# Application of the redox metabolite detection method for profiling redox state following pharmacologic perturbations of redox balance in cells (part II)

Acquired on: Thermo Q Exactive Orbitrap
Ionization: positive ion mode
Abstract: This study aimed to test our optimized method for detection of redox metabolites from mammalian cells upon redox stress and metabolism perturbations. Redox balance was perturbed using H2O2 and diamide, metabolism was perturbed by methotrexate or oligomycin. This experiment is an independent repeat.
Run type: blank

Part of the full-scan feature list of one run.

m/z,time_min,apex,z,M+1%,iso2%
194.154,6.33,3.1e4,-,-,-
120.972,6.33,2.9e4,-,-,-
392.287,6.33,2.5e4,-,-,-
170.129,6.37,4.3e4,-,-,-
193.159,6.37,3.8e4,-,-,-
405.300,6.37,3.8e4,-,-,-
126.091,6.37,3.7e4,-,-,-
135.081,6.37,3.3e4,-,-,-
375.066,6.41,3.6e4,-,-,-
832.238,6.41,3.6e4,-,-,-
112.087,6.41,3.5e4,-,-,-
148.097,6.41,3.3e4,-,-,-
249.206,6.41,3.1e4,-,-,-
136.950,6.44,4.0e4,-,-,-
179.064,6.44,4.0e4,-,-,-
432.238,6.44,3.9e4,-,-,-
158.081,6.44,3.9e4,-,-,-
251.070,6.44,3.2e4,-,-,-
336.105,6.44,3.0e4,-,-,-
312.253,6.44,2.6e4,-,-,-
231.159,6.44,2.3e4,-,-,-
232.169,6.48,4.2e4,-,-,-
198.185,6.48,3.3e4,-,-,-
242.284,6.48,3.3e4,-,-,-
174.112,6.48,3.3e4,-,-,-
188.129,6.52,4.1e4,-,-,-
157.097,6.52,3.9e4,-,-,-
330.264,6.52,2.8e4,-,-,-
308.279,6.52,2.6e4,-,-,-
169.086,6.55,4.5e4,-,-,-
218.139,6.55,4.5e4,-,-,-
365.207,6.55,4.4e4,-,-,-
354.285,6.55,4.2e4,-,-,-
290.269,6.55,4.0e4,-,-,-
195.138,6.55,3.7e4,-,-,-
312.228,6.55,3.6e4,-,-,-
663.453,6.55,3.6e4,-,-,-
115.095,6.55,3.5e4,-,-,-
570.457,6.55,3.5e4,-,-,-
157.086,6.55,2.8e4,-,-,-
